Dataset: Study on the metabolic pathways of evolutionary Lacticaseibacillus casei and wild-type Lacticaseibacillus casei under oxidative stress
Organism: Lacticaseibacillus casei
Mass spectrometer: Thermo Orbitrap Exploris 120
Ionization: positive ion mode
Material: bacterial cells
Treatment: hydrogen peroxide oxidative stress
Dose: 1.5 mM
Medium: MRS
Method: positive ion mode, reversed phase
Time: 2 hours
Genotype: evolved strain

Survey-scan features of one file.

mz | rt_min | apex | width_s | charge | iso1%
561.2896 | 3.05 | 3.5e6 | 2 | - | -
717.3437 | 3.05 | 2.2e6 | 2 | 1 | 49
280.1292 | 3.05 | 1.0e7 | 2 | 1 | 15
346.1974 | 3.05 | 7.5e6 | 2 | - | -
348.1766 | 3.05 | 7.0e6 | 4 | - | -
432.6960 | 3.05 | 6.8e6 | 4 | 2 | 48
501.2675 | 3.05 | 6.3e6 | 3 | 1 | 20
785.3605 | 3.05 | 6.2e6 | 2 | 2 | 87
472.2404 | 3.05 | 5.3e6 | 3 | 2 | 47
256.8504 | 3.05 | 4.9e6 | 2 | 3 | 39
294.1451 | 3.05 | 4.0e6 | 2 | - | -
441.7195 | 3.05 | 3.2e6 | 2 | 2 | 42
345.1447 | 3.05 | 2.9e6 | 2 | - | -
212.1337 | 3.05 | 2.8e6 | 2 | - | -
656.8113 | 3.05 | 2.5e6 | 3 | - | -
373.2446 | 3.05 | 2.5e6 | 2 | - | -
235.6703 | 3.05 | 2.4e6 | 2 | - | -
253.1420 | 3.05 | 2.1e6 | 3 | - | -
584.3046 | 3.06 | 5.6e6 | 3 | - | -
515.2460 | 3.06 | 4.9e6 | 3 | - | -
519.2411 | 3.06 | 4.9e6 | 4 | 1 | 24
542.7727 | 3.06 | 2.5e6 | 2 | - | -
678.3214 | 3.06 | 2.5e6 | 3 | 1 | 57
466.2405 | 3.06 | 2.4e6 | 2 | - | -
490.2277 | 3.06 | 4.5e6 | 2 | 2 | 50
339.6639 | 3.06 | 3.1e6 | 2 | - | -
730.3369 | 3.06 | 2.6e6 | 3 | 2 | 52
546.7508 | 3.06 | 2.6e6 | 2 | 2 | 62
507.7562 | 3.06 | 2.3e6 | 2 | - | -
845.3813 | 3.06 | 2.2e6 | 3 | 2 | 68
381.6928 | 3.06 | 2.1e6 | 3 | - | -
399.2364 | 3.06 | 2.1e6 | 2 | - | -
402.2350 | 3.06 | 2.0e6 | 3 | - | -
485.3587 | 3.07 | 9.2e6 | 2 | 1 | 28
585.7823 | 3.07 | 8.4e6 | 2 | 2 | 55
808.3960 | 3.07 | 4.5e6 | 3 | 1 | 42
855.3852 | 3.07 | 2.9e6 | 3 | 1 | 57
774.6963 | 3.07 | 2.8e6 | 2 | 3 | 107
377.2033 | 3.07 | 2.7e6 | 2 | - | -
540.2668 | 3.07 | 2.6e6 | 3 | - | -
731.3244 | 3.07 | 2.6e6 | 2 | 1 | 51
780.3920 | 3.07 | 2.2e6 | 2 | - | -
390.6978 | 3.07 | 2.1e6 | 2 | - | -
336.6712 | 3.07 | 2.0e6 | 2 | - | -
84.9288 | 3.07 | 2.0e6 | 2 | - | -
320.1817 | 3.07 | 2.0e6 | 2 | - | -
635.8051 | 3.07 | 1.2e7 | 2 | 2 | 68
745.8471 | 3.07 | 4.7e6 | 2 | 2 | 65
411.7269 | 3.07 | 3.4e6 | 3 | 2 | 54
543.2767 | 3.07 | 3.2e6 | 4 | - | -
854.3967 | 3.07 | 2.4e6 | 3 | 2 | 112
324.1557 | 3.07 | 1.9e6 | 2 | - | -
625.2936 | 3.08 | 2.4e6 | 2 | 2 | 86
207.6209 | 3.08 | 2.3e6 | 2 | - | -
256.1754 | 3.08 | 1.1e7 | 2 | - | -
261.1309 | 3.08 | 6.1e6 | 2 | - | -
288.1918 | 3.08 | 6.1e6 | 2 | - | -
696.6594 | 3.08 | 5.2e6 | 3 | 3 | 104
560.9259 | 3.08 | 5.2e6 | 2 | 3 | 83
808.8975 | 3.08 | 4.4e6 | 3 | - | -
338.1708 | 3.08 | 4.0e6 | 2 | - | -
661.3292 | 3.08 | 3.3e6 | 2 | 2 | 44
334.1400 | 3.08 | 3.0e6 | 2 | - | -
622.2829 | 3.08 | 2.8e6 | 3 | - | -
636.8076 | 3.08 | 2.8e6 | 2 | - | -
630.3093 | 3.08 | 2.4e6 | 4 | - | -
310.1403 | 3.08 | 2.4e6 | 3 | - | -
770.3570 | 3.08 | 2.4e6 | 3 | 2 | 77
786.7097 | 3.08 | 2.3e6 | 2 | - | -
903.3887 | 3.08 | 2.3e6 | 3 | 2 | 84
324.1453 | 3.08 | 2.2e6 | 2 | - | -
660.3195 | 3.08 | 2.1e6 | 2 | - | -
323.6738 | 3.08 | 2.1e6 | 2 | - | -
559.2705 | 3.08 | 2.0e6 | 4 | - | -
951.4540 | 3.09 | 6.2e6 | 3 | 2 | 107
759.8597 | 3.09 | 6.2e6 | 3 | 2 | 77
753.8205 | 3.09 | 5.4e6 | 2 | 2 | 77
467.2964 | 3.09 | 4.2e6 | 2 | - | -
570.2689 | 3.09 | 3.2e6 | 2 | 2 | 56
634.6380 | 3.09 | 2.9e6 | 2 | 3 | 85
741.8471 | 3.09 | 2.6e6 | 3 | 1 | 38
360.2129 | 3.09 | 2.4e6 | 2 | - | -
444.8958 | 3.09 | 2.4e6 | 3 | - | -
294.1636 | 3.09 | 2.3e6 | 3 | - | -
659.3373 | 3.09 | 1.9e6 | 2 | - | -
588.9642 | 3.09 | 7.7e6 | 3 | 3 | 99
718.8556 | 3.09 | 6.8e6 | 2 | 2 | 76
503.2458 | 3.09 | 4.4e6 | 2 | 1 | 34
497.7091 | 3.09 | 3.5e6 | 3 | 2 | 52
846.9148 | 3.09 | 3.4e6 | 2 | 2 | 98
470.2622 | 3.09 | 2.1e6 | 3 | - | -
550.7836 | 3.09 | 2.1e6 | 2 | - | -
726.3806 | 3.09 | 2.0e6 | 2 | - | -
260.1604 | 3.10 | 1.3e7 | 2 | 1 | 18
768.3773 | 3.10 | 1.0e7 | 2 | 2 | 79
419.2323 | 3.10 | 6.6e6 | 2 | 2 | 48
278.6580 | 3.10 | 6.6e6 | 2 | 2 | 26
440.7542 | 3.10 | 5.2e6 | 3 | 2 | 48
270.1923 | 3.10 | 4.5e6 | 2 | - | -
276.1499 | 3.10 | 3.7e6 | 3 | 2 | 29
293.1837 | 3.10 | 3.5e6 | 2 | - | -
421.2062 | 3.10 | 2.6e6 | 3 | 2 | 37
201.1234 | 3.10 | 2.2e6 | 2 | - | -
332.2178 | 3.10 | 2.2e6 | 3 | - | -
313.6607 | 3.10 | 4.4e6 | 3 | 2 | 38
302.2073 | 3.10 | 4.2e6 | 2 | - | -
203.1390 | 3.10 | 3.8e6 | 2 | - | -
261.1444 | 3.10 | 3.7e6 | 2 | - | -
711.2607 | 3.10 | 3.4e6 | 2 | - | -
346.2225 | 3.10 | 3.2e6 | 2 | - | -
444.5616 | 3.10 | 3.1e6 | 3 | - | -
851.3878 | 3.10 | 2.9e6 | 3 | 2 | 103
240.1522 | 3.11 | 8.6e6 | 4 | 2 | 31
584.2677 | 3.11 | 6.9e6 | 3 | 1 | 27
613.3314 | 3.11 | 5.4e6 | 2 | 1 | 38
626.3160 | 3.11 | 5.0e6 | 3 | - | -
391.2077 | 3.11 | 4.8e6 | 11 | - | -
642.3099 | 3.11 | 4.7e6 | 2 | 1 | 37
682.8079 | 3.11 | 2.6e6 | 2 | 2 | 76
180.1362 | 3.11 | 1.1e7 | 4 | 2 | 19
384.7720 | 3.11 | 1.0e7 | 2 | 2 | 40
744.3526 | 3.11 | 1.0e7 | 2 | 1 | 41
444.2220 | 3.11 | 8.7e6 | 2 | 2 | 43
194.1393 | 3.11 | 4.3e6 | 3 | - | -
674.3152 | 3.11 | 3.5e6 | 2 | 3 | 91
828.3712 | 3.11 | 3.3e6 | 3 | 1 | 53
396.1763 | 3.11 | 3.0e6 | 2 | - | -
405.1976 | 3.11 | 2.5e6 | 2 | - | -
362.1921 | 3.11 | 2.4e6 | 2 | - | -
669.3568 | 3.11 | 2.3e6 | 2 | - | -
739.3713 | 3.11 | 2.3e6 | 3 | 2 | 108
441.3320 | 3.11 | 2.1e6 | 1 | - | -
602.3142 | 3.11 | 2.0e6 | 2 | - | -
286.6393 | 3.11 | 2.0e6 | 2 | - | -
376.1868 | 3.11 | 9.2e6 | 3 | 1 | 20
295.1651 | 3.11 | 7.0e6 | 2 | 1 | 20
657.3269 | 3.11 | 5.9e6 | 3 | 2 | 65
316.1865 | 3.11 | 4.1e6 | 2 | - | -
171.1128 | 3.11 | 3.9e6 | 2 | - | -
260.1966 | 3.11 | 3.6e6 | 2 | - | -
184.6182 | 3.11 | 2.6e6 | 3 | - | -
447.2269 | 3.11 | 2.4e6 | 3 | - | -
834.3930 | 3.11 | 2.3e6 | 3 | 3 | 106
904.4172 | 3.11 | 2.2e6 | 3 | - | -
867.9002 | 3.11 | 2.1e6 | 3 | 2 | 104
298.1860 | 3.11 | 2.1e6 | 2 | - | -
754.3729 | 3.11 | 2.0e6 | 3 | - | -
302.1707 | 3.11 | 2.0e6 | 3 | - | -
433.2084 | 3.12 | 1.1e7 | 2 | 1 | 34
332.1815 | 3.12 | 8.8e6 | 4 | 1 | 16
304.1865 | 3.12 | 8.2e6 | 2 | 1 | 15
290.1709 | 3.12 | 7.2e6 | 2 | - | -
215.6547 | 3.12 | 6.7e6 | 2 | 2 | 25
206.0944 | 3.12 | 6.5e6 | 2 | - | -
409.1869 | 3.12 | 4.5e6 | 1 | 1 | 24
512.2825 | 3.12 | 4.5e6 | 3 | 2 | 58
439.2243 | 3.12 | 4.5e6 | 2 | - | -
244.6571 | 3.12 | 4.3e6 | 2 | - | -
374.2281 | 3.12 | 3.6e6 | 2 | - | -
344.2277 | 3.12 | 3.4e6 | 4 | - | -
189.0680 | 3.12 | 3.2e6 | 2 | - | -
159.0915 | 3.12 | 3.2e6 | 1 | - | -
523.2618 | 3.12 | 3.1e6 | 2 | 2 | 47
170.0599 | 3.12 | 2.8e6 | 1 | - | -
130.0652 | 3.12 | 2.6e6 | 2 | - | -
144.0807 | 3.12 | 2.6e6 | 2 | - | -
777.8650 | 3.12 | 2.2e6 | 3 | 2 | 100
322.1760 | 3.12 | 1.1e7 | 2 | - | -
795.7069 | 3.12 | 6.0e6 | 2 | 3 | 78
927.7808 | 3.12 | 5.8e6 | 2 | 3 | 118
710.8614 | 3.12 | 3.6e6 | 4 | - | -
835.0602 | 3.12 | 2.8e6 | 3 | 3 | 78
465.7350 | 3.12 | 2.5e6 | 2 | 2 | 66
485.2488 | 3.12 | 2.5e6 | 3 | - | -
419.2101 | 3.12 | 2.4e6 | 3 | - | -
336.1553 | 3.12 | 2.1e6 | 5 | - | -
677.3258 | 3.13 | 3.9e6 | 2 | 2 | 74
648.8141 | 3.13 | 2.3e6 | 2 | - | -
343.1974 | 3.13 | 1.5e7 | 3 | 1 | 19
616.2938 | 3.13 | 5.8e6 | 2 | 1 | 37
251.6651 | 3.13 | 5.0e6 | 2 | 2 | 34
237.1232 | 3.13 | 4.6e6 | 2 | - | -
375.2234 | 3.13 | 4.4e6 | 2 | - | -
316.1967 | 3.13 | 3.6e6 | 5 | - | -
945.4379 | 3.13 | 3.5e6 | 2 | 2 | 96
506.2970 | 3.13 | 3.3e6 | 3 | - | -
267.1338 | 3.13 | 2.6e6 | 2 | - | -
746.8545 | 3.13 | 2.2e6 | 4 | 2 | 92
462.2191 | 3.13 | 2.1e6 | 4 | - | -
595.7752 | 3.13 | 2.1e6 | 3 | 2 | 44
445.2479 | 3.13 | 2.0e6 | 3 | - | -
352.1866 | 3.13 | 1.9e6 | 1 | - | -
699.8463 | 3.13 | 1.9e6 | 2 | - | -
253.1181 | 3.14 | 5.3e6 | 2 | - | -
711.3632 | 3.14 | 3.5e6 | 3 | - | -
202.0316 | 3.14 | 3.1e6 | 2 | - | -
463.7120 | 3.14 | 2.8e6 | 3 | - | -
512.2404 | 3.14 | 2.8e6 | 3 | 3 | 97
380.1818 | 3.14 | 2.8e6 | 2 | - | -
203.0417 | 3.14 | 2.0e6 | 1 | - | -
